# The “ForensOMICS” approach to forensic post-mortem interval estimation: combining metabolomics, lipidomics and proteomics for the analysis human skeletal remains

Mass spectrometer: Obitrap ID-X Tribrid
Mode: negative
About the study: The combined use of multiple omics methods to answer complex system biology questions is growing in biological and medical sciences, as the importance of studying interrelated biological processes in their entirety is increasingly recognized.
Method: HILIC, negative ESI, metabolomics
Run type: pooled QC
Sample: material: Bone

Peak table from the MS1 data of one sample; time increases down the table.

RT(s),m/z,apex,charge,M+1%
172,693.483,1.8e5,1,45
172,477.156,1.8e5,1,26
172,491.317,1.7e5,1,34
172,378.916,1.6e5,-,-
172,616.282,1.4e5,1,38
172,474.156,1.4e5,-,-
172,825.569,1.4e5,1,43
172,470.357,1.2e5,-,-
172,567.410,1.2e5,1,54
172,879.578,1.2e5,1,71
172,684.269,1.1e5,-,-
172,677.459,1.1e5,-,-
172,707.471,1.0e5,-,-
172,684.475,1.0e5,-,-
172,473.155,9.6e4,-,-
172,375.256,9.6e4,-,-
172,450.297,9.5e4,-,-
172,451.321,9.2e4,-,-
172,795.422,9.1e4,1,43
172,543.367,8.5e4,-,-
172,451.341,8.2e4,-,-
172,721.450,7.6e4,-,-
172,924.737,7.3e4,-,-
172,689.171,7.0e4,-,-
172,545.367,6.9e4,-,-
172,729.507,6.6e4,-,-
172,895.649,6.5e4,-,-
172,779.559,6.4e4,-,-
172,468.895,6.4e4,-,-
172,649.465,6.1e4,-,-
172,463.325,6.0e4,-,-
172,485.208,5.9e4,-,-
172,752.257,5.8e4,-,-
172,749.516,5.7e4,-,-
172,869.594,5.6e4,-,-
172,536.349,5.2e4,-,-
172,751.141,5.1e4,-,-
172,863.409,5.0e4,-,-
172,670.495,4.9e4,-,-
172,632.457,4.9e4,-,-
172,562.384,4.8e4,-,-
172,661.400,4.8e4,-,-
172,373.255,4.7e4,-,-
172,634.503,4.5e4,-,-
172,751.532,4.5e4,-,-
172,627.482,2.5e5,-,-
172,727.607,2.4e5,-,-
172,641.516,2.0e5,1,45
172,685.560,1.9e5,1,41
172,455.248,1.9e5,1,29
172,417.221,1.8e5,-,-
172,727.435,1.7e5,1,50
172,646.425,1.7e5,-,-
172,627.409,1.6e5,1,45
172,699.465,1.6e5,-,-
172,853.600,1.4e5,1,51
172,701.479,1.4e5,-,-
172,383.351,1.4e5,1,41
172,494.292,1.4e5,-,-
172,475.155,1.3e5,-,-
172,851.585,1.2e5,1,60
172,553.445,1.1e5,1,37
172,1003.669,1.0e5,1,80
172,469.351,1.0e5,-,-
172,471.379,8.7e4,-,-
172,509.382,8.7e4,-,-
172,359.261,8.4e4,-,-
172,618.351,7.7e4,-,-
172,541.436,7.4e4,-,-
172,747.527,7.4e4,-,-
172,397.305,7.4e4,-,-
172,847.590,7.2e4,-,-
172,357.279,7.1e4,-,-
172,575.432,7.1e4,-,-
172,578.513,7.0e4,-,-
172,475.324,6.5e4,-,-
172,923.501,6.4e4,-,-
172,453.319,6.3e4,-,-
172,651.479,6.2e4,-,-
172,665.428,6.1e4,-,-
172,695.445,6.0e4,-,-
172,590.476,6.0e4,-,-
172,367.320,5.8e4,-,-
172,372.318,5.5e4,-,-
172,615.410,5.5e4,-,-
172,511.398,5.4e4,-,-
172,523.435,5.4e4,-,-
172,753.474,5.4e4,-,-
172,1037.710,5.3e4,-,-
172,643.459,5.3e4,-,-
172,635.482,5.1e4,-,-
172,429.357,5.1e4,-,-
172,435.346,4.9e4,-,-
172,461.361,4.7e4,-,-
172,877.561,4.6e4,-,-
172,584.392,4.4e4,-,-
173,585.484,2.3e5,1,44
173,527.287,1.3e5,-,-
173,905.594,1.3e5,1,85
173,503.339,1.3e5,-,-
173,506.323,9.1e4,1,40
173,421.281,8.7e4,-,-
173,570.397,6.6e4,-,-
173,399.252,6.5e4,-,-
173,583.455,6.0e4,-,-
173,605.476,5.7e4,-,-
173,822.577,5.6e4,-,-
173,530.358,5.5e4,-,-
173,773.485,5.4e4,-,-
173,647.453,5.0e4,-,-
173,537.320,1.4e5,1,38
173,681.483,1.2e5,-,-
173,547.179,1.1e5,-,-
173,580.384,1.1e5,-,-
173,923.733,9.8e4,-,-
173,479.192,6.9e4,-,-
173,730.543,6.7e4,-,-
173,877.765,6.3e4,-,-
173,594.852,6.1e4,-,-
173,493.388,5.5e4,-,-
173,834.578,5.5e4,-,-
173,508.374,5.0e4,-,-
173,453.335,4.7e4,-,-
174,728.610,1.5e5,1,45
174,604.459,1.4e5,-,-
174,669.492,1.2e5,-,-
174,458.877,1.2e5,-,-
174,411.204,1.1e5,-,-
174,383.176,1.1e5,-,-
174,628.485,9.8e4,-,-
174,429.177,9.6e4,-,-
174,615.166,8.7e4,-,-
174,377.294,7.6e4,-,-
174,683.153,7.1e4,-,-
174,641.476,6.4e4,-,-
174,419.300,6.2e4,-,-
174,375.209,6.2e4,-,-
174,780.562,6.1e4,-,-
174,511.307,5.5e4,-,-
174,468.180,5.5e4,-,-
174,621.183,5.4e4,-,-
174,783.560,5.2e4,-,-
174,391.250,5.2e4,-,-
174,705.492,4.6e4,-,-
174,757.157,4.6e4,-,-
175,467.318,2.0e5,1,35
175,379.177,1.5e5,1,29
175,397.087,1.4e5,-,-
175,695.507,9.9e4,-,-
175,476.157,8.3e4,-,-
175,421.297,7.7e4,-,-
175,865.601,7.3e4,-,-
175,597.506,6.2e4,-,-
175,861.606,6.0e4,-,-
175,449.159,5.7e4,-,-
175,395.201,4.9e4,-,-
175,684.423,4.5e4,-,-
175,683.471,2.5e5,-,-
175,400.146,2.0e5,1,32
175,520.908,1.9e5,-,-
175,496.339,1.4e5,-,-
175,585.398,1.0e5,1,41
175,414.321,7.6e4,-,-
175,805.576,7.3e4,-,-
175,636.517,6.9e4,-,-
175,417.336,6.9e4,-,-
175,407.351,6.9e4,-,-
175,519.404,6.6e4,-,-
175,452.860,6.5e4,-,-
175,479.372,6.1e4,-,-
175,606.545,5.9e4,-,-
175,737.518,5.4e4,-,-
175,495.298,5.3e4,-,-
175,881.592,5.1e4,-,-
175,571.382,5.0e4,-,-
175,898.722,4.5e4,-,-
175,528.290,4.4e4,-,-
176,657.504,1.5e5,1,48
176,390.890,1.0e5,-,-
176,751.497,4.8e4,-,-
176,589.518,2.0e5,1,38
176,496.373,1.7e5,1,45
176,457.388,1.1e5,-,-
176,455.347,7.4e4,-,-
176,559.383,6.8e4,-,-
176,569.084,5.5e4,-,-
176,611.413,5.0e4,-,-
176,569.452,4.6e4,-,-
177,567.086,1.4e5,-,-
177,479.409,1.3e5,-,-
177,577.481,1.0e5,-,-
177,526.865,9.5e4,-,-
177,541.372,8.5e4,-,-
177,568.086,8.5e4,-,-
177,477.357,8.5e4,-,-
177,402.143,7.0e4,-,-
177,521.326,6.9e4,-,-
177,696.511,5.6e4,-,-
177,723.465,4.9e4,-,-
177,686.427,4.7e4,-,-
